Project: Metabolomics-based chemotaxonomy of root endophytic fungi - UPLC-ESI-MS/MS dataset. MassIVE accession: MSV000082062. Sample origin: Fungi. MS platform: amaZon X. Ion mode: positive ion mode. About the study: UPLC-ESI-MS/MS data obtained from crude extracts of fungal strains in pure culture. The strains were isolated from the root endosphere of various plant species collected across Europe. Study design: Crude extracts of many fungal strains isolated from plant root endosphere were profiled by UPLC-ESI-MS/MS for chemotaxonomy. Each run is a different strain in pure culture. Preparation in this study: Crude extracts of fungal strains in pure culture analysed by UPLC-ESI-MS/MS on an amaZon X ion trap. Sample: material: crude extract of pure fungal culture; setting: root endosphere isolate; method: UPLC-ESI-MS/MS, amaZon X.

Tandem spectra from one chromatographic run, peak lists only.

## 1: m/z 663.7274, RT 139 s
Mass, Height %
250.804, 15
381.272, 4
482.804, 5
495.130, 33
496.105, 12
551.217, 69
551.959, 4
552.209, 29
562.022, 4
573.961, 5
588.272, 6
599.289, 7
607.325, 100
608.275, 37
611.337, 3
616.835, 9
619.023, 3
625.616, 5
625.892, 3
637.374, 6
638.053, 5
647.584, 3

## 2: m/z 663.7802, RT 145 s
Mass, Height %
278.053, 7
381.707, 3
438.335, 5
453.843, 4
459.046, 5
495.227, 17
496.127, 17
520.866, 7
550.832, 3
551.206, 75
551.531, 7
552.284, 24
553.619, 4
583.668, 4
606.742, 4
606.940, 11
607.368, 100
608.379, 34
617.984, 7
620.615, 5
644.022, 4
647.460, 4

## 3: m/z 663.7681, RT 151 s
Mass, Height %
314.990, 5
439.085, 5
453.022, 10
495.019, 38
495.385, 4
496.114, 38
549.147, 5
551.190, 79
552.091, 15
552.276, 21
558.827, 7
561.991, 5
575.929, 8
590.084, 4
607.323, 100
608.252, 60
608.453, 18
608.811, 4
614.616, 6
628.362, 12
644.857, 9
645.060, 7

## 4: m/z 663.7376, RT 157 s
Mass, Height %
354.678, 3
369.709, 4
387.397, 4
439.991, 3
451.522, 4
495.026, 14
495.133, 3
496.095, 17
535.840, 6
551.228, 100
551.765, 14
552.095, 11
552.348, 4
565.928, 4
591.834, 3
599.777, 6
605.334, 4
606.976, 5
607.326, 58
608.269, 27
626.146, 3
642.865, 3

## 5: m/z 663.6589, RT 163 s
Mass, Height %
210.897, 8
304.834, 6
452.152, 5
495.076, 58
496.127, 37
531.287, 5
533.991, 16
543.273, 5
551.257, 97
551.991, 6
552.202, 23
552.379, 8
588.346, 5
603.325, 7
606.871, 9
607.242, 100
607.422, 10
608.281, 44
610.147, 9
615.772, 5
643.049, 5
645.647, 15

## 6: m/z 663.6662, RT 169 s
Mass, Height %
217.834, 7
335.022, 6
337.091, 9
470.680, 8
495.100, 49
496.111, 10
496.464, 4
551.259, 76
552.225, 58
555.959, 5
569.838, 6
599.897, 7
606.178, 7
606.525, 6
607.308, 100
608.224, 20
608.408, 8
608.638, 13
623.867, 8
624.835, 4
648.303, 6
649.614, 8

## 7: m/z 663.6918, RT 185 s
Mass, Height %
301.366, 8
382.928, 9
386.897, 7
416.053, 9
439.048, 7
495.056, 38
495.304, 9
496.102, 27
501.897, 8
541.334, 7
551.203, 95
551.378, 12
552.206, 40
552.652, 8
606.668, 8
606.964, 8
607.300, 100
608.286, 30
627.959, 10
644.117, 9
645.235, 15
651.149, 11

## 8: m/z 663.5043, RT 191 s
Mass, Height %
364.241, 7
495.063, 35
495.331, 6
496.108, 17
496.347, 7
513.678, 7
523.366, 6
551.259, 100
551.809, 9
552.243, 46
552.600, 6
568.325, 6
571.022, 11
592.272, 9
599.070, 12
607.298, 96
608.243, 26
615.959, 6
618.147, 9
622.116, 9
644.711, 8
645.460, 8

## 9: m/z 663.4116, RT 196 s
Mass, Height %
334.053, 10
412.834, 6
450.912, 17
452.042, 16
479.397, 7
495.152, 33
496.150, 43
547.366, 9
551.209, 100
551.711, 5
552.173, 41
559.898, 6
598.332, 12
598.930, 9
604.803, 6
607.370, 60
608.354, 33
615.053, 5
626.847, 6
640.835, 8
646.053, 13
652.116, 7

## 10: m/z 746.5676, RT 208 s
Mass, Height %
432.740, 39
470.148, 20
474.366, 24
528.275, 18
536.990, 18
582.992, 34
586.796, 23
588.898, 15
589.710, 29
649.367, 24
650.178, 21
670.921, 25
681.211, 24
681.877, 19
682.242, 100
682.409, 15
683.274, 21
687.522, 23
700.891, 45
709.178, 24
729.154, 36
744.116, 15

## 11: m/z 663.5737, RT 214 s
Mass, Height %
322.022, 6
389.085, 8
401.084, 8
439.897, 7
452.732, 10
466.084, 9
495.099, 43
496.072, 21
509.960, 7
518.075, 8
533.741, 6
551.240, 100
552.243, 41
554.928, 9
604.241, 6
607.018, 26
607.313, 80
607.506, 21
607.909, 13
608.350, 34
618.398, 6
644.865, 7

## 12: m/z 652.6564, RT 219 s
Mass, Height %
227.004, 5
244.008, 84
244.998, 6
310.025, 3
409.095, 11
440.048, 100
441.046, 15
506.102, 2

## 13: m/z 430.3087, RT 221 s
Mass, Height %
126.147, 22
164.920, 22
203.959, 26
207.067, 66
215.932, 72
218.128, 25
231.959, 43
234.009, 70
252.275, 30
267.084, 29
360.084, 22
365.928, 29
384.023, 29
385.063, 27
390.255, 29
398.041, 100
398.267, 22
403.367, 45
410.992, 29
412.121, 63
412.743, 21
413.097, 49

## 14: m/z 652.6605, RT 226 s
Mass, Height %
225.990, 5
227.023, 11
243.990, 100
381.118, 7
382.053, 9
436.866, 6
440.024, 15
440.279, 8
442.835, 7
454.678, 6
466.678, 6
500.428, 6
511.303, 9
550.524, 7
570.553, 7
591.803, 7
618.991, 10
624.528, 5
630.928, 6
632.733, 7
633.925, 7
635.522, 7

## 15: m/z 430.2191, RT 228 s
Mass, Height %
191.959, 7
250.834, 9
266.834, 7
270.084, 6
284.053, 8
287.866, 6
300.865, 8
309.928, 9
310.959, 8
314.147, 6
361.959, 12
366.835, 5
382.835, 6
383.870, 28
388.145, 5
400.021, 6
410.994, 8
412.115, 100
413.147, 21
415.053, 9
428.017, 35
428.433, 9

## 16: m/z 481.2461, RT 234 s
Mass, Height %
234.897, 4
267.959, 3
276.834, 3
284.887, 3
300.893, 14
301.937, 29
302.909, 100
303.975, 9
318.884, 7
319.347, 3
319.901, 18
320.858, 8
332.989, 5
426.892, 7
427.524, 3
427.862, 5
437.866, 4
444.920, 13
461.961, 7
462.464, 3
462.875, 28
463.939, 4

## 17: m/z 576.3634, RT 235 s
Mass, Height %
166.053, 9
183.061, 10
211.032, 22
224.060, 7
250.950, 34
251.124, 5
252.045, 8
318.865, 6
326.006, 67
326.106, 10
327.101, 16
439.042, 7
443.039, 9
461.088, 100
462.048, 19
470.336, 6
487.210, 7
501.492, 5
527.022, 8
530.053, 5
558.327, 8
559.266, 8

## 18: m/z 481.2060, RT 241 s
Mass, Height %
266.022, 40
266.899, 70
282.991, 18
302.924, 100
304.053, 45
318.209, 34
319.891, 58
320.367, 21
322.866, 43
335.990, 25
360.992, 15
377.342, 81
389.021, 18
407.960, 15
416.022, 19
425.992, 32
426.465, 52
427.991, 17
434.961, 45
444.982, 37
457.948, 26
462.929, 73

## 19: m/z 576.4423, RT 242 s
Mass, Height %
210.959, 31
250.897, 21
276.866, 32
308.116, 40
330.949, 36
340.866, 30
362.987, 28
365.705, 24
392.240, 20
401.960, 36
443.178, 23
461.099, 100
461.966, 37
473.814, 29
480.241, 31
488.085, 24
497.990, 25
509.856, 35
525.209, 23
541.022, 21
556.772, 23
559.024, 23

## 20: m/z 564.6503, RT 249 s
Mass, Height %
236.928, 15
248.959, 21
264.991, 38
308.898, 21
333.898, 24
408.913, 15
428.975, 21
432.991, 44
435.188, 23
458.921, 20
460.897, 17
499.867, 21
501.865, 15
509.585, 45
516.991, 28
532.960, 31
533.959, 30
544.334, 20
546.897, 39
547.141, 81
548.221, 100
553.962, 16

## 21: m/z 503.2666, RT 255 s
Mass, Height %
298.865, 5
299.151, 6
311.865, 5
322.869, 17
323.904, 5
326.850, 31
335.272, 5
340.867, 26
341.868, 100
342.892, 11
354.897, 7
363.366, 9
387.990, 5
404.053, 6
416.991, 5
422.834, 6
428.049, 6
429.897, 6
445.897, 5
471.006, 6
484.905, 9
485.959, 6

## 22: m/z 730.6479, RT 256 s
Mass, Height %
208.922, 25
226.060, 30
244.016, 100
392.303, 11
458.904, 12
472.087, 10
484.772, 12
487.250, 19
487.712, 19
488.175, 40
489.249, 13
618.397, 11
648.910, 13
656.835, 13
687.782, 10
692.883, 22
710.080, 13
710.310, 14
710.772, 15
711.338, 20
711.690, 11
716.216, 12

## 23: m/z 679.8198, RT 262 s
Mass, Height %
209.079, 5
322.128, 22
323.104, 5
417.208, 2
435.140, 31
436.205, 7
453.156, 2
548.328, 53
549.329, 19
566.346, 8
567.320, 3
643.409, 2
661.469, 100
662.452, 41
663.469, 9

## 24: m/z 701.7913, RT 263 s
Mass, Height %
344.025, 8
362.083, 39
362.981, 18
457.144, 21
475.200, 69
476.202, 21
492.228, 8
493.196, 11
518.395, 7
570.250, 25
570.438, 7
571.245, 8
587.332, 9
588.302, 93
589.313, 18
595.116, 8
677.522, 7
683.442, 100
684.467, 77
685.576, 21
691.210, 8
699.377, 8

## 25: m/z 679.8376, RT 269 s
Mass, Height %
322.081, 34
393.959, 12
399.084, 11
435.105, 36
436.167, 15
440.080, 23
467.898, 12
501.969, 11
530.336, 11
548.192, 56
548.450, 16
549.321, 15
619.165, 11
632.659, 16
634.178, 14
655.522, 22
659.291, 23
659.925, 12
661.428, 100
661.671, 16
662.375, 44
663.441, 29

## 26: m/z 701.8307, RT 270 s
Mass, Height %
362.150, 4
401.491, 4
476.054, 4
486.679, 4
486.979, 6
487.961, 6
535.991, 9
564.992, 4
587.430, 6
588.362, 4
623.459, 4
626.100, 4
644.860, 7
651.584, 4
653.054, 5
655.743, 5
681.824, 100
682.816, 22
683.408, 15
683.848, 63
684.371, 9
684.991, 4

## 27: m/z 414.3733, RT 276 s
Mass, Height %
114.960, 20
119.076, 50
130.115, 18
131.053, 15
140.989, 18
159.040, 18
161.147, 23
172.866, 18
209.067, 56
263.022, 24
286.991, 25
299.958, 34
300.959, 26
302.181, 27
340.990, 27
343.037, 56
344.085, 49
395.923, 21
396.150, 100
397.024, 31
398.146, 35
399.213, 33

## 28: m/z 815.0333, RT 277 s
Mass, Height %
457.192, 34
475.016, 34
475.237, 17
493.216, 26
570.245, 35
570.452, 26
588.327, 61
607.243, 19
650.366, 25
672.022, 17
683.331, 17
701.492, 47
702.493, 19
724.001, 32
734.272, 19
769.141, 30
772.585, 22
778.206, 20
794.986, 36
796.602, 100
797.575, 43
813.495, 26

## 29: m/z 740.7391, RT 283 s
Mass, Height %
414.124, 6
432.123, 28
433.101, 10
460.139, 2
594.323, 100
595.353, 34
596.287, 6
720.380, 6
722.394, 4
723.398, 2
738.497, 3

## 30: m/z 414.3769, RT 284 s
Mass, Height %
152.084, 5
164.804, 4
169.178, 5
175.147, 7
202.991, 10
334.178, 8
338.115, 5
341.959, 4
350.147, 9
368.865, 4
375.334, 12
381.053, 7
383.959, 5
394.112, 33
394.244, 7
394.930, 9
395.144, 12
396.046, 25
397.088, 13
399.092, 6
407.866, 5
412.108, 100
